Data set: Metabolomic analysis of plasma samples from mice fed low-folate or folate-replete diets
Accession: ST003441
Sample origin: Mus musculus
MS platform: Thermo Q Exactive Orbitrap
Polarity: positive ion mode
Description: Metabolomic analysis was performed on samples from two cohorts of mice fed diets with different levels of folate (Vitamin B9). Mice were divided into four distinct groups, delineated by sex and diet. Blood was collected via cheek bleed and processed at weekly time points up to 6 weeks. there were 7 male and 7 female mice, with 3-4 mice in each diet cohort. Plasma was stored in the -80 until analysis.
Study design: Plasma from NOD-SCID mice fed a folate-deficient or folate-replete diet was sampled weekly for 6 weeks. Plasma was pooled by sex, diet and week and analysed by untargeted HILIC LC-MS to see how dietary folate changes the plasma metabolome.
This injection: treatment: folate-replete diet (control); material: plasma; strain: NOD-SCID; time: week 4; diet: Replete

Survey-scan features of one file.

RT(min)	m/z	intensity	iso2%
3.72	211.169	9.2e4	-
3.72	139.075	9.1e4	-
3.72	86.096	9.0e4	-
3.74	209.102	1.6e5	-
3.74	277.199	1.1e5	-
3.74	816.641	1.1e5	-
3.74	281.149	1.1e5	-
3.74	769.591	9.2e4	-
3.74	875.787	7.7e4	-
3.76	87.287	1.1e5	-
3.76	92.732	1.0e5	-
3.76	92.602	8.6e4	-
3.76	92.676	7.8e4	-
3.76	569.343	7.5e4	-
3.78	118.123	6.5e5	-
3.78	271.075	3.6e5	-
3.78	158.118	1.6e5	-
3.78	92.639	1.1e5	-
3.78	149.082	9.5e4	-
3.78	151.116	9.1e4	-
3.78	178.108	9.1e4	-
3.78	179.093	8.5e4	-
3.78	241.093	7.7e4	-
3.78	176.093	7.2e4	-
3.80	114.091	8.4e5	-
3.80	229.155	3.6e5	-
3.80	312.130	1.5e5	-
3.80	319.139	1.0e5	-
3.80	251.047	9.7e4	-
3.80	128.954	8.7e4	-
3.80	253.118	8.4e4	-
3.82	151.061	3.8e5	-
3.82	758.510	1.1e5	-
3.84	150.055	1.0e6	-
3.84	150.113	8.8e5	-
3.84	874.783	1.3e5	-
3.84	180.088	1.1e5	-
3.84	417.213	1.0e5	-
3.84	264.126	7.7e4	-
3.86	132.102	1.0e5	-
3.86	175.148	8.1e4	-
3.86	151.112	7.8e4	-
3.88	124.039	2.5e5	-
3.88	393.290	7.4e4	-
3.90	92.639	9.9e4	-
3.90	113.035	8.8e4	-
3.90	120.056	8.0e4	-
3.90	92.602	7.9e4	-
3.92	282.010	3.5e5	-
3.92	202.017	2.2e5	-
3.92	297.160	9.6e4	-
3.92	122.060	8.4e4	-
3.92	804.069	8.2e4	-
3.94	787.663	1.4e5	-
3.94	156.077	1.1e5	-
3.94	213.160	9.2e4	-
3.94	257.165	8.7e4	-
3.94	153.091	7.7e4	-
3.94	138.055	7.2e4	-
3.96	89.060	8.3e5	-
3.96	195.069	1.2e5	-
3.96	152.071	1.1e5	-
3.96	153.058	8.0e4	-
3.98	240.142	1.7e5	-
3.98	240.036	8.0e4	-
3.98	182.118	7.1e4	-
4.00	231.134	3.9e5	-
4.00	151.098	1.4e5	-
4.00	151.087	1.1e5	-
4.00	138.103	9.2e4	-
4.00	148.087	8.6e4	-
4.02	137.046	3.7e5	-
4.02	280.263	8.7e4	-
4.02	875.787	8.7e4	-
4.02	167.101	8.7e4	-
4.02	552.403	7.3e4	-
4.04	84.284	9.7e5	-
4.04	276.180	2.3e5	-
4.04	84.620	1.6e5	-
4.04	255.134	1.6e5	-
4.04	253.093	1.4e5	-
4.04	212.109	1.3e5	-
4.04	188.071	1.1e5	-
4.04	120.066	1.1e5	-
4.04	268.104	1.1e5	-
4.04	90.177	1.0e5	-
4.04	170.081	8.7e4	-
4.04	896.768	8.6e4	-
4.04	831.570	8.4e4	-
4.04	148.097	8.2e4	-
4.04	212.164	7.1e4	-
4.06	206.081	8.5e5	-
4.06	208.191	1.4e5	-
4.06	156.102	1.3e5	-
4.06	160.076	1.2e5	-
4.06	690.617	1.1e5	-
4.06	218.082	1.1e5	-
4.06	222.079	8.5e4	-
4.06	92.676	8.4e4	-
4.06	244.119	7.5e4	-
4.08	239.139	9.8e5	-
4.08	169.061	5.3e5	-
4.08	257.981	2.3e5	-
4.08	175.087	1.0e5	-
4.08	251.000	9.4e4	-
4.08	714.617	7.9e4	-
4.10	178.086	2.5e5	-
4.10	336.180	8.5e4	-
4.10	860.543	7.1e4	-
4.12	383.217	7.4e5	-
4.12	74.060	2.8e5	-
4.12	182.081	2.4e5	-
4.12	162.022	1.6e5	-
4.12	92.639	1.2e5	-
4.12	180.102	1.1e5	-
4.12	228.123	9.7e4	-
4.12	401.247	8.6e4	-
4.12	179.093	8.5e4	-
4.12	127.050	7.9e4	-
4.12	545.344	7.3e4	-
4.12	290.135	7.2e4	-
4.14	85.076	5.8e5	-
4.14	257.113	4.0e5	-
4.14	90.066	2.1e5	-
4.14	87.063	1.5e5	-
4.14	92.602	8.4e4	-
4.14	165.055	8.3e4	-
4.16	197.129	3.3e5	-
4.16	262.201	2.0e5	-
4.16	245.113	1.0e5	-
4.16	599.504	9.2e4	-
4.16	315.253	7.2e4	-
4.16	314.179	7.1e4	-
4.18	224.092	5.6e5	-
4.18	190.107	2.8e5	-
4.18	261.144	2.3e5	-
4.18	227.103	1.6e5	-
4.18	188.165	1.1e5	-
4.18	87.287	9.9e4	-
4.18	84.056	9.8e4	-
4.18	154.098	8.9e4	-
4.18	142.098	7.3e4	-
4.20	243.134	1.3e5	-
4.20	158.190	8.5e4	-
4.20	92.732	8.3e4	-
4.22	136.076	4.8e5	-
4.22	90.066	2.2e5	-
4.22	353.207	1.2e5	-
4.22	89.729	1.1e5	-
4.22	128.107	8.1e4	-
4.24	172.097	7.3e5	-
4.24	167.118	8.4e4	-
4.24	155.082	7.9e4	-
4.24	87.044	7.7e4	-
4.24	189.123	7.1e4	-
4.26	258.108	1.5e5	-
4.26	405.199	1.2e5	-
4.26	839.632	1.0e5	-
4.26	137.096	9.8e4	-
4.26	140.071	8.5e4	-
4.26	804.737	8.3e4	-
4.26	736.574	8.0e4	-
4.26	167.034	7.1e4	-
4.28	731.605	8.6e4	-
4.28	796.524	8.5e4	-
4.30	112.051	4.2e5	-
4.30	180.077	1.3e5	-
4.30	876.798	1.2e5	-
4.30	195.113	9.8e4	-
4.30	127.070	8.6e4	-
4.32	168.069	5.7e5	-
4.32	129.066	1.3e5	-
4.32	212.175	1.2e5	-
4.32	151.098	1.2e5	-
4.32	208.108	1.1e5	-
4.32	898.784	1.1e5	-
4.32	182.085	1.1e5	-
4.32	92.083	1.1e5	-
4.32	766.572	1.1e5	-
4.32	126.091	9.4e4	-
4.32	92.676	8.9e4	-
4.32	92.601	7.4e4	-
4.32	261.121	7.3e4	-
4.34	95.060	8.7e5	-
4.34	212.128	9.8e4	-
4.34	173.100	8.2e4	-
4.34	149.082	7.8e4	-
4.34	167.107	7.2e4	-
4.36	84.620	1.4e5	-
4.36	242.113	1.3e5	-
4.36	336.193	1.1e5	-
4.36	198.113	1.0e5	-
4.36	391.960	9.7e4	-
4.36	331.002	9.0e4	-
4.36	140.047	8.5e4	-
4.38	87.175	1.9e5	-
4.38	758.625	9.6e4	-
4.38	137.071	7.7e4	-
4.40	192.102	2.3e5	-
4.40	92.639	1.3e5	-
